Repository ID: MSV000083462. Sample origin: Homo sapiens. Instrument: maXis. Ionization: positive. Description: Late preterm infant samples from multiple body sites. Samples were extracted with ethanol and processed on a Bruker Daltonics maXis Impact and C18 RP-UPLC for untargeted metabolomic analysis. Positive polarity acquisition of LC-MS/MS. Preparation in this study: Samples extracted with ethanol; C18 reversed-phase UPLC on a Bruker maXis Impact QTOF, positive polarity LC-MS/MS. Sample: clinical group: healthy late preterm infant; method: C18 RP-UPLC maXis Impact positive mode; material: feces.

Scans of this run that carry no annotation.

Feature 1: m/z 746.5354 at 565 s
- 81.033; 129
- 99.082; 206
- 108.087; 133
- 115.075; 256
- 117.092; 999
- 157.106; 267
- 157.123; 336
- 175.134; 812
- 186.125; 209
- 233.177; 353
- 313.203; 232
- 331.211; 245
- 371.243; 133
- 389.253; 685
- 390.258; 130
- 447.295; 829
- 448.299; 229
- 503.323; 105
- 505.337; 558
- 506.341; 184
- 563.379; 600
- 564.381; 183
- 621.422; 501
- 622.424; 153
- 679.469; 367
- 680.466; 141
- 737.508; 290
- 738.513; 162

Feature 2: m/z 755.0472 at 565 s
- 87.045; 205
- 99.082; 196
- 115.076; 226
- 117.092; 868
- 157.105; 440
- 157.121; 337
- 175.134; 746
- 186.125; 681
- 215.150; 171
- 233.176; 603
- 244.169; 200
- 291.221; 214
- 313.200; 317
- 331.212; 374
- 371.243; 192
- 389.254; 674
- 447.296; 999
- 448.300; 188
- 505.339; 882
- 506.342; 225
- 563.381; 799
- 564.385; 224
- 621.420; 634
- 622.427; 239
- 679.467; 374
- 680.470; 189
- 737.506; 446
- 738.517; 195

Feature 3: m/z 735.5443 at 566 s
- 79.066; 102
- 87.045; 286
- 97.065; 81
- 99.082; 366
- 101.097; 67
- 108.087; 644
- 115.076; 481
- 117.092; 975
- 118.095; 79
- 137.108; 306
- 157.124; 415
- 166.129; 215
- 175.135; 999
- 176.137; 65
- 184.075; 436
- 231.161; 55
- 233.178; 286
- 251.184; 67
- 282.279; 65
- 291.219; 89
- 309.223; 60
- 367.271; 105
- 447.298; 62
- 483.352; 58
- 554.518; 194
- 572.528; 83
- 731.984; 90
- 732.489; 71

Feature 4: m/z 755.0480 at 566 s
- 99.082; 233
- 108.087; 166
- 115.077; 352
- 117.092; 939
- 157.105; 446
- 157.124; 414
- 175.134; 828
- 186.125; 662
- 215.147; 347
- 233.177; 532
- 244.169; 161
- 313.199; 298
- 331.213; 289
- 371.241; 190
- 389.255; 813
- 390.256; 184
- 445.281; 200
- 447.297; 999
- 448.296; 221
- 505.339; 923
- 506.345; 192
- 563.383; 730
- 564.381; 265
- 621.422; 637
- 622.426; 244
- 679.464; 581
- 680.471; 223
- 737.506; 485

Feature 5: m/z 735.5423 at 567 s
- 79.066; 60
- 87.046; 513
- 99.082; 351
- 101.096; 88
- 108.087; 706
- 115.077; 591
- 117.092; 999
- 137.108; 265
- 157.124; 514
- 158.126; 71
- 166.129; 256
- 175.134; 742
- 176.138; 104
- 184.075; 451
- 195.150; 77
- 204.154; 91
- 233.176; 389
- 234.180; 63
- 282.281; 131
- 291.220; 116
- 309.232; 105
- 367.270; 103
- 425.316; 66
- 554.514; 221
- 555.517; 86
- 572.525; 114
- 679.471; 73
- 733.491; 76

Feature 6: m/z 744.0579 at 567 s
- 87.045; 147
- 99.082; 286
- 108.087; 206
- 115.077; 421
- 117.092; 999
- 157.105; 263
- 157.123; 325
- 175.134; 775
- 186.125; 308
- 233.176; 374
- 313.200; 310
- 331.211; 370
- 371.242; 189
- 387.234; 138
- 389.254; 750
- 390.256; 191
- 447.296; 839
- 448.299; 216
- 505.338; 711
- 506.344; 184
- 561.364; 149
- 563.381; 721
- 564.385; 228
- 621.425; 519
- 622.428; 177
- 679.466; 405
- 680.468; 138
- 737.506; 361

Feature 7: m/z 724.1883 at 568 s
- 115.077; 290
- 117.092; 556
- 175.133; 435
- 186.125; 370
- 215.147; 234
- 371.244; 271
- 380.250; 522
- 389.253; 518
- 409.272; 538
- 409.772; 417
- 438.291; 999
- 438.797; 366
- 447.294; 681
- 467.313; 390
- 467.815; 468
- 468.312; 323
- 496.328; 373
- 496.835; 301
- 505.339; 507
- 525.355; 355
- 554.376; 461
- 563.383; 532
- 621.422; 487
- 679.463; 641
- 680.469; 327
- 720.492; 333
- 720.992; 538
- 721.496; 307

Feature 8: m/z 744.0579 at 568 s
- 87.046; 160
- 99.082; 227
- 108.087; 150
- 115.077; 447
- 117.092; 999
- 157.105; 274
- 157.124; 270
- 175.134; 659
- 186.126; 233
- 233.175; 340
- 313.200; 213
- 331.211; 259
- 387.238; 148
- 389.254; 681
- 390.254; 148
- 445.282; 164
- 447.295; 852
- 505.340; 670
- 506.343; 137
- 561.365; 177
- 563.380; 525
- 564.382; 162
- 619.405; 136
- 621.423; 433
- 622.428; 163
- 679.466; 437
- 680.468; 142
- 737.505; 379

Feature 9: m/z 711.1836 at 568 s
- 87.046; 262
- 99.082; 316
- 108.087; 999
- 115.077; 285
- 117.092; 962
- 137.108; 530
- 157.105; 140
- 157.124; 290
- 166.128; 152
- 175.134; 535
- 186.126; 162
- 195.150; 224
- 233.175; 335
- 262.254; 691
- 280.268; 157
- 313.201; 147
- 365.138; 792
- 366.141; 588
- 367.145; 213
- 389.252; 137
- 413.290; 118
- 429.283; 116
- 447.297; 318
- 505.339; 251
- 563.385; 195
- 621.424; 161
- 679.468; 215
- 709.459; 173

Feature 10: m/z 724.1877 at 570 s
- 115.076; 362
- 117.092; 817
- 157.105; 391
- 157.123; 427
- 175.134; 511
- 186.126; 456
- 351.227; 389
- 380.248; 694
- 389.253; 832
- 409.273; 769
- 438.294; 803
- 447.298; 921
- 467.312; 843
- 467.816; 416
- 496.333; 908
- 496.836; 364
- 505.343; 765
- 525.354; 599
- 554.372; 476
- 554.880; 336
- 563.381; 546
- 621.422; 561
- 622.428; 413
- 679.467; 744
- 720.492; 604
- 720.989; 999
- 721.495; 535
- 721.989; 335

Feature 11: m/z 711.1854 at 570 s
- 87.046; 280
- 99.082; 257
- 101.061; 120
- 108.087; 621
- 115.078; 226
- 117.092; 637
- 137.108; 276
- 157.123; 303
- 166.131; 302
- 175.135; 578
- 186.123; 105
- 195.149; 115
- 233.177; 216
- 262.255; 999
- 263.255; 114
- 280.266; 134
- 365.139; 682
- 366.140; 455
- 367.140; 127
- 389.251; 169
- 447.296; 135
- 505.338; 220
- 516.483; 222
- 534.495; 121
- 563.384; 150
- 621.418; 172
- 679.463; 156
- 708.795; 136

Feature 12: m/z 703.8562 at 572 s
- 87.046; 100
- 97.067; 31
- 99.081; 136
- 101.060; 40
- 108.085; 42
- 115.075; 87
- 117.092; 220
- 137.110; 36
- 157.125; 37
- 175.135; 117
- 184.076; 307
- 233.178; 67
- 337.107; 51
- 365.137; 999
- 366.139; 185
- 701.510; 68

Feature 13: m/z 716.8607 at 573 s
- 99.081; 286
- 115.075; 265
- 117.092; 870
- 157.105; 291
- 157.122; 316
- 175.134; 646
- 186.126; 385
- 233.176; 270
- 262.255; 517
- 331.211; 249
- 380.247; 621
- 380.751; 263
- 389.256; 721
- 409.270; 589
- 409.771; 360
- 438.290; 857
- 438.793; 370
- 447.295; 999
- 467.314; 941
- 467.816; 428
- 496.335; 773
- 496.837; 288
- 505.338; 631
- 525.354; 330
- 554.374; 391
- 563.381; 411
- 621.423; 377
- 679.465; 426

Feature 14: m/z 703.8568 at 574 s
- 87.045; 107
- 99.081; 77
- 101.096; 58
- 108.088; 73
- 115.075; 85
- 117.092; 262
- 133.085; 41
- 157.123; 46
- 175.136; 203
- 184.074; 285
- 233.176; 74
- 337.103; 31
- 355.072; 80
- 356.081; 35
- 365.093; 54
- 365.140; 999
- 366.143; 96
- 701.520; 85

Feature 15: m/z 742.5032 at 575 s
- 87.045; 68
- 115.077; 20
- 117.091; 26
- 147.050; 23
- 157.123; 31
- 175.134; 25
- 233.176; 16
- 260.240; 38
- 311.293; 17
- 313.200; 15
- 337.110; 15
- 399.238; 15
- 417.250; 31
- 445.277; 19
- 447.301; 33
- 448.302; 16
- 505.331; 30
- 525.356; 21
- 563.381; 27
- 621.420; 20
- 679.461; 20
- 719.503; 35
- 720.496; 15
- 737.513; 28
- 738.515; 18
- 739.474; 16
- 739.557; 25
- 742.503; 999

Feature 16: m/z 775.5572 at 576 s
- 99.081; 209
- 108.086; 196
- 115.077; 283
- 117.092; 999
- 157.105; 298
- 157.123; 242
- 175.134; 657
- 186.126; 262
- 233.176; 349
- 234.180; 141
- 291.220; 175
- 313.200; 193
- 331.213; 241
- 371.241; 154
- 389.252; 603
- 447.296; 768
- 448.298; 172
- 505.338; 708
- 506.342; 165
- 561.367; 144
- 563.380; 515
- 564.385; 161
- 621.421; 395
- 622.427; 247
- 679.465; 397
- 680.463; 125
- 737.503; 329
- 738.512; 129

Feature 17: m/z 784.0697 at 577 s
- 99.081; 164
- 115.076; 206
- 117.092; 999
- 157.106; 276
- 175.134; 579
- 184.074; 190
- 186.125; 436
- 215.147; 163
- 233.177; 416
- 291.218; 160
- 313.200; 163
- 331.214; 229
- 337.107; 163
- 371.247; 145
- 389.253; 676
- 447.296; 876
- 448.298; 202
- 471.309; 266
- 505.338; 722
- 506.344; 168
- 563.380; 681
- 564.386; 193
- 621.421; 679
- 622.430; 215
- 679.465; 520
- 680.465; 171
- 737.510; 396
- 738.508; 198

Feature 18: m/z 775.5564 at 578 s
- 99.081; 265
- 108.088; 145
- 115.076; 318
- 117.092; 999
- 157.106; 241
- 157.123; 426
- 175.134; 702
- 186.126; 341
- 233.176; 372
- 291.219; 129
- 313.200; 230
- 331.210; 299
- 389.254; 679
- 390.259; 161
- 429.286; 120
- 445.281; 125
- 447.295; 794
- 448.302; 215
- 505.339; 585
- 506.340; 248
- 563.380; 525
- 564.383; 228
- 619.404; 120
- 621.424; 474
- 622.427; 184
- 679.464; 476
- 680.467; 131
- 737.508; 402

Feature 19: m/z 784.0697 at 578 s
- 99.081; 255
- 115.076; 259
- 117.092; 952
- 157.105; 460
- 157.122; 291
- 175.134; 933
- 186.126; 528
- 215.147; 220
- 233.176; 490
- 244.168; 185
- 291.219; 177
- 313.201; 262
- 331.212; 318
- 389.253; 719
- 390.258; 200
- 447.296; 999
- 448.301; 215
- 505.338; 824
- 506.343; 240
- 561.362; 158
- 563.381; 787
- 564.382; 263
- 621.422; 760
- 622.427; 246
- 679.464; 605
- 680.468; 254
- 737.508; 515
- 738.509; 235

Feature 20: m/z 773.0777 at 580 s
- 87.047; 171
- 99.081; 235
- 115.076; 486
- 117.092; 999
- 157.105; 376
- 157.123; 405
- 175.135; 923
- 186.125; 292
- 233.176; 448
- 255.159; 167
- 313.203; 289
- 331.212; 271
- 371.243; 181
- 389.254; 714
- 445.285; 207
- 447.295; 906
- 448.299; 200
- 503.319; 192
- 505.337; 801
- 506.343; 181
- 563.381; 730
- 564.382; 190
- 621.424; 583
- 622.428; 185
- 679.467; 581
- 680.471; 212
- 737.507; 457
- 771.522; 195

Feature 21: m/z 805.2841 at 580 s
- 115.077; 15
- 117.091; 41
- 145.068; 20
- 147.048; 19
- 157.104; 10
- 157.126; 11
- 175.132; 20
- 184.077; 45
- 233.177; 21
- 244.164; 12
- 337.108; 22
- 389.253; 17
- 447.295; 19
- 505.335; 27
- 563.378; 13
- 621.425; 15
- 679.465; 18
- 795.549; 14
- 801.346; 24
- 802.357; 15
- 803.353; 11
- 803.505; 12
- 803.578; 12
- 805.283; 999

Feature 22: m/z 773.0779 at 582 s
- 87.046; 180
- 99.082; 303
- 115.076; 646
- 117.092; 992
- 157.105; 257
- 157.123; 475
- 175.134; 733
- 186.126; 255
- 233.177; 378
- 313.202; 209
- 331.212; 269
- 387.237; 189
- 389.255; 783
- 445.280; 288
- 447.296; 999
- 448.299; 261
- 505.338; 816
- 506.342; 186
- 561.364; 237
- 563.379; 629
- 564.383; 189
- 621.421; 646
- 622.431; 222
- 679.463; 542
- 680.467; 251
- 737.507; 426
- 738.512; 180
- 771.524; 797

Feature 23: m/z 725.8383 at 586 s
- 117.093; 65
- 157.122; 27
- 175.133; 64
- 186.127; 29
- 233.178; 31
- 313.200; 25
- 351.227; 39
- 380.250; 47
- 389.253; 57
- 409.270; 68
- 409.770; 30
- 438.289; 71
- 438.794; 38
- 447.296; 60
- 467.313; 74
- 467.811; 42
- 496.332; 51
- 496.833; 32
- 505.340; 42
- 525.357; 52
- 525.857; 42
- 554.376; 34
- 563.383; 46
- 621.418; 37
- 622.421; 24
- 679.459; 55
- 722.828; 26
- 725.837; 999

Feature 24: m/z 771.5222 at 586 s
- 87.046; 89
- 99.084; 26
- 115.077; 53
- 117.091; 44
- 157.104; 27
- 157.124; 41
- 184.073; 28
- 186.123; 37
- 200.124; 19
- 229.143; 20
- 233.178; 23
- 389.254; 32
- 390.263; 20
- 417.255; 20
- 445.281; 28
- 447.292; 37
- 475.300; 20
- 505.332; 28
- 563.376; 57
- 621.421; 29
- 622.428; 20
- 679.467; 31
- 680.471; 24
- 737.507; 22
- 748.525; 22
- 769.203; 20
- 769.519; 20
- 771.524; 999

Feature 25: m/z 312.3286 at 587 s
- 105.034; 364
- 149.061; 999
- 150.064; 44
- 312.329; 565

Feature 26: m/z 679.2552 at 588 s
- 321.241; 34
- 337.107; 480
- 338.109; 119
- 365.138; 999
- 366.142; 211
- 677.538; 265

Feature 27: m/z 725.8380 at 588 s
- 87.045; 32
- 99.081; 32
- 115.076; 34
- 117.092; 54
- 157.126; 36
- 175.135; 43
- 233.175; 38
- 380.247; 49
- 380.750; 28
- 389.252; 61
- 409.268; 81
- 409.772; 37
- 438.292; 91
- 447.293; 70
- 467.310; 58
- 467.813; 36
- 496.333; 73
- 496.837; 37
- 505.338; 61
- 525.355; 48
- 554.376; 30
- 563.372; 38
- 612.415; 26
- 621.423; 48
- 679.466; 51
- 680.474; 29
- 722.831; 30
- 725.837; 999

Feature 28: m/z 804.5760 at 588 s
- 87.045; 177
- 99.081; 273
- 108.087; 179
- 115.076; 233
- 117.092; 999
- 157.105; 259
- 157.123; 436
- 175.134; 913
- 186.125; 383
- 215.148; 156
- 233.176; 308
- 313.200; 238
- 331.210; 193
- 371.243; 133
- 389.252; 742
- 390.256; 135
- 447.296; 842
- 448.298; 226
- 505.335; 698
- 506.339; 145
- 563.379; 543
- 564.385; 135
- 621.418; 541
- 622.422; 157
- 679.466; 477
- 680.466; 154
- 737.508; 484
- 795.548; 298

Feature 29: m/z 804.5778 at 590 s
- 99.080; 211
- 108.087; 177
- 115.077; 332
- 117.092; 999
- 157.105; 372
- 157.122; 474
- 175.133; 942
- 186.125; 432
- 233.176; 436
- 291.220; 145
- 313.198; 264
- 331.212; 304
- 371.244; 163
- 389.253; 734
- 447.296; 867
- 448.299; 200
- 505.337; 567
- 506.342; 203
- 563.380; 631
- 564.384; 197
- 619.408; 144
- 621.420; 670
- 622.430; 173
- 679.465; 503
- 680.469; 163
- 737.505; 458
- 738.506; 179
- 795.550; 291

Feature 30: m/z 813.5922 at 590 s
- 99.081; 250
- 115.076; 255
- 117.092; 836
- 157.106; 365
- 157.123; 369
- 175.134; 644
- 186.125; 520
- 215.146; 243
- 233.176; 428
- 273.189; 163
- 313.201; 177
- 331.210; 268
- 371.243; 219
- 389.253; 709
- 447.297; 999
- 448.299; 195
- 505.337; 852
- 506.345; 176
- 563.381; 722
- 564.386; 194
- 621.421; 726
- 622.423; 249
- 679.464; 615
- 680.467; 293
- 737.507; 607
- 738.506; 224
- 795.546; 386
- 796.555; 152

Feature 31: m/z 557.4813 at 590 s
- 83.087; 59
- 95.087; 64
- 97.102; 48
- 109.102; 82
- 121.101; 38
- 174.073; 44
- 183.175; 130
- 201.185; 62
- 209.039; 39
- 247.049; 49
- 249.066; 107
- 251.057; 38
- 257.213; 999
- 258.216; 163
- 265.253; 103
- 305.090; 40
- 307.105; 101
- 339.291; 803
- 340.295; 168
- 357.305; 48
- 365.141; 57
- 389.256; 42
- 423.189; 51
- 447.299; 77
- 481.226; 43
- 505.337; 47
- 521.458; 348
- 522.466; 147

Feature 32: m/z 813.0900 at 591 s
- 99.083; 255
- 115.076; 246
- 117.093; 741
- 157.105; 437
- 157.123; 357
- 175.135; 697
- 186.126; 535
- 215.148; 222
- 233.175; 379
- 291.218; 189
- 313.201; 216
- 331.211; 258
- 389.253; 666
- 447.296; 999
- 448.299; 273
- 505.336; 826
- 506.339; 237
- 561.368; 164
- 563.378; 666
- 564.382; 212
- 621.421; 755
- 622.427; 222
- 679.462; 641
- 680.469; 258
- 737.507; 628
- 738.507; 215
- 795.549; 395
- 796.549; 182

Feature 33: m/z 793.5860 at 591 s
- 79.067; 51
- 87.046; 292
- 97.064; 40
- 99.082; 206
- 101.097; 90
- 108.087; 720
- 115.076; 366
- 117.092; 999
- 118.096; 63
- 137.108; 252
- 157.124; 499
- 159.139; 66
- 166.130; 198
- 175.134; 606
- 176.136; 63
- 195.152; 54
- 204.155; 68
- 215.167; 50
- 231.158; 56
- 233.176; 394
- 234.178; 37
- 251.186; 38
- 291.218; 153
- 309.230; 155
- 367.274; 57
- 425.310; 88
- 426.312; 41
- 483.358; 59

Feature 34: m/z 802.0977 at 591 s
- 99.081; 230
- 115.076; 426
- 117.092; 999
- 157.105; 390
- 157.123; 302
- 175.134; 813
- 186.125; 230
- 233.176; 425
- 291.217; 149
- 313.198; 195
- 331.209; 320
- 371.242; 164
- 389.253; 740
- 429.285; 168
- 447.296; 894
- 448.300; 229
- 505.338; 838
- 563.379; 756
- 564.383; 217
- 621.421; 594
- 622.424; 156
- 679.464; 512
- 680.472; 243
- 737.506; 464
- 738.511; 176
- 795.550; 311
- 796.550; 182
- 800.543; 204

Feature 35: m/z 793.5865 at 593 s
- 79.065; 48
- 87.045; 346
- 99.081; 244
- 101.062; 44
- 101.096; 84
- 108.087; 762
- 115.077; 482
- 117.092; 999
- 118.095; 84
- 137.108; 181
- 157.124; 296
- 158.127; 45
- 159.137; 71
- 166.129; 121
- 173.118; 58
- 175.134; 678
- 176.137; 98
- 195.149; 42
- 204.159; 76
- 215.164; 44
- 231.162; 42
- 233.177; 381
- 251.187; 43
- 291.219; 149
- 309.230; 86
- 367.270; 84
- 425.313; 85
- 483.354; 53

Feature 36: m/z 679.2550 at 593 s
- 337.107; 445
- 338.109; 125
- 365.137; 999
- 366.142; 204
- 367.144; 35

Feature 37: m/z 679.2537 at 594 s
- 337.106; 487
- 338.111; 101
- 365.138; 999
- 366.140; 238
- 677.535; 36

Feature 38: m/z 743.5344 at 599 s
- 117.092; 130
- 175.134; 130
- 233.175; 128
- 262.255; 999
- 263.256; 134
- 280.264; 161
- 351.229; 87
- 380.245; 123
- 389.246; 105
- 409.268; 179
- 438.288; 225
- 438.791; 103
- 447.300; 146
- 467.312; 147
- 496.337; 187
- 505.339; 109
- 525.353; 133
- 544.513; 198
- 545.514; 97
- 546.529; 89
- 554.380; 133
- 562.524; 185
- 563.378; 82
- 563.525; 105
- 621.418; 74
- 679.466; 156
- 737.502; 156
- 740.575; 124

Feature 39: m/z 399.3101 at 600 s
- 97.102; 45
- 105.072; 52
- 132.082; 76
- 150.091; 265
- 396.461; 58
- 397.457; 51
- 399.309; 999

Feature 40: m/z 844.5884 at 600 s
- 99.082; 18
- 117.092; 61
- 157.105; 35
- 157.122; 30
- 175.134; 56
- 186.125; 51
- 215.146; 19
- 233.176; 34
- 244.166; 16
- 273.191; 16
- 302.207; 12
- 331.212; 19
- 389.253; 50
- 447.294; 65
- 448.298; 19
- 505.335; 67
- 506.342; 21
- 563.380; 61
- 564.388; 18
- 621.421; 53
- 622.425; 16
- 679.464; 53
- 680.468; 23
- 737.508; 49
- 738.508; 13
- 795.545; 31
- 796.550; 13
- 844.589; 999

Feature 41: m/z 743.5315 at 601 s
- 117.092; 215
- 157.124; 130
- 175.136; 213
- 186.128; 165
- 215.146; 132
- 233.175; 196
- 262.255; 999
- 351.227; 142
- 380.249; 142
- 389.257; 131
- 409.269; 263
- 438.293; 224
- 447.291; 257
- 467.316; 286
- 467.812; 136
- 496.332; 154
- 496.831; 136
- 505.336; 198
- 525.356; 184
- 544.514; 154
- 554.380; 141
- 554.875; 223
- 563.379; 206
- 621.424; 252
- 679.457; 187
- 737.511; 249
- 738.510; 148
- 741.573; 124

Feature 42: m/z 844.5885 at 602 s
- 99.082; 24
- 117.092; 46
- 157.106; 21
- 157.123; 26
- 175.133; 35
- 186.125; 32
- 215.147; 15
- 233.176; 30
- 244.166; 15
- 273.190; 11
- 313.199; 14
- 331.212; 18
- 389.252; 50
- 447.296; 67
- 448.299; 13
- 505.336; 63
- 506.340; 18
- 563.379; 56
- 564.382; 26
- 621.421; 62
- 622.425; 17
- 679.466; 46
- 680.467; 14
- 737.507; 35
- 738.508; 13
- 795.552; 30
- 796.552; 17
- 844.589; 999

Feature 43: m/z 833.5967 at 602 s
- 99.082; 278
- 108.087; 242
- 115.077; 328
- 117.091; 999
- 157.106; 302
- 157.122; 414
- 175.134; 920
- 186.126; 381
- 215.147; 207
- 233.177; 521
- 291.220; 211
- 313.200; 270
- 331.210; 263
- 389.254; 665
- 447.295; 806
- 448.299; 226
- 503.322; 168
- 505.337; 811
- 561.368; 177
- 563.377; 604
- 564.385; 245
- 621.420; 659
- 622.427; 218
- 679.464; 598
- 680.473; 194
- 737.508; 371
- 738.516; 226
- 795.551; 375

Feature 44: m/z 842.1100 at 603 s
- 99.082; 414
- 115.076; 287
- 117.092; 943
- 157.105; 377
- 157.123; 447
- 175.134; 811
- 186.125; 616
- 215.147; 334
- 233.176; 568
- 244.168; 358
- 273.189; 221
- 313.200; 202
- 331.216; 309
- 389.253; 906
- 445.281; 198
- 447.294; 999
- 448.301; 241
- 505.338; 895
- 563.380; 851
- 564.382; 376
- 621.421; 775
- 622.427; 375
- 679.464; 911
- 680.470; 287
- 737.506; 531
- 738.508; 372
- 795.545; 577
- 796.553; 292

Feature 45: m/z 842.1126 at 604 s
- 99.081; 328
- 115.077; 216
- 117.092; 692
- 157.105; 348
- 157.122; 402
- 175.134; 744
- 186.126; 606
- 215.146; 187
- 233.176; 509
- 291.217; 194
- 313.202; 147
- 331.211; 226
- 389.253; 717
- 390.262; 151
- 447.296; 999
- 448.299; 204
- 505.339; 707
- 506.344; 197
- 563.379; 819
- 564.379; 164
- 621.421; 838
- 622.428; 240
- 679.465; 715
- 680.464; 303
- 737.508; 605
- 738.508; 240
- 795.553; 339
- 796.545; 151

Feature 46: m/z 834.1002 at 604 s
- 99.081; 355
- 115.076; 372
- 117.091; 879
- 157.105; 347
- 157.123; 514
- 175.134; 843
- 186.124; 449
- 215.145; 185
- 233.176; 555
- 313.201; 238
- 331.212; 290
- 389.251; 887
- 390.256; 197
- 447.296; 999
- 448.298; 302
- 505.338; 738
- 506.339; 290
- 563.378; 673
- 564.381; 326
- 621.423; 681
- 622.425; 246
- 677.449; 188
- 679.463; 684
- 680.466; 181
- 737.509; 513
- 738.504; 185
- 795.548; 320
- 796.552; 212

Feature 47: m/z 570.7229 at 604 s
- 99.083; 25
- 117.093; 31
- 138.092; 31
- 155.078; 28
- 156.104; 45
- 174.072; 74
- 174.112; 31
- 175.071; 32
- 203.094; 62
- 204.095; 60
- 207.018; 29
- 209.036; 40
- 232.116; 75
- 233.112; 25
- 247.046; 32
- 249.066; 64
- 261.134; 27
- 282.282; 28
- 307.109; 33
- 365.149; 47
- 389.250; 26
- 447.293; 38
- 481.230; 41
- 505.339; 41
- 550.486; 25
- 563.375; 52
- 568.498; 108
- 570.721; 999

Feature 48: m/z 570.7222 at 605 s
- 99.082; 25
- 117.093; 44
- 174.072; 65
- 175.071; 25
- 203.095; 77
- 207.017; 37
- 209.032; 56
- 232.116; 45
- 233.112; 30
- 247.049; 49
- 249.065; 61
- 251.059; 27
- 261.137; 31
- 282.281; 38
- 289.096; 27
- 300.291; 30
- 307.105; 31
- 331.210; 33
- 365.147; 40
- 389.254; 62
- 423.189; 27
- 447.298; 60
- 481.246; 30
- 505.340; 67
- 539.279; 34
- 563.379; 73
- 568.496; 45
- 570.721; 999

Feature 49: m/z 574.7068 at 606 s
- 174.074; 267
- 175.070; 118
- 183.079; 79
- 191.023; 88
- 203.093; 252
- 204.091; 79
- 209.033; 209
- 211.029; 120
- 232.115; 159
- 247.049; 202
- 249.061; 233
- 251.056; 102
- 305.092; 124
- 307.102; 151
- 365.147; 150
- 366.153; 89
- 389.256; 147
- 423.188; 103
- 447.295; 167
- 481.231; 148
- 505.337; 231
- 506.342; 90
- 539.276; 103
- 563.376; 253
- 571.059; 223
- 571.392; 999
- 571.727; 492
- 572.058; 187

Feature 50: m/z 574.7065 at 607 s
- 99.081; 85
- 154.056; 85
- 155.077; 88
- 174.073; 377
- 175.072; 114
- 203.096; 162
- 207.016; 122
- 209.033; 192
- 232.118; 101
- 247.046; 159
- 249.063; 207
- 251.062; 120
- 305.090; 129
- 307.107; 185
- 365.149; 250
- 389.253; 90
- 423.190; 132
- 447.293; 156
- 481.230; 146
- 505.337; 189
- 539.272; 100
- 563.385; 179
- 571.055; 201
- 571.317; 88
- 571.393; 999
- 571.726; 442
- 572.048; 235
- 573.182; 101

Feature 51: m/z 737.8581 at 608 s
- 87.045; 243
- 99.083; 256
- 115.076; 335
- 117.093; 999
- 157.104; 223
- 157.123; 457
- 175.134; 787
- 186.124; 253
- 233.175; 381
- 351.230; 313
- 380.248; 418
- 389.254; 590
- 409.269; 561
- 409.772; 332
- 438.289; 669
- 438.792; 369
- 447.295; 664
- 467.312; 626
- 467.812; 416
- 496.331; 559
- 496.832; 377
- 505.339; 491
- 525.356; 387
- 525.857; 318
- 554.379; 464
- 563.379; 491
- 621.422; 301
- 679.464; 415
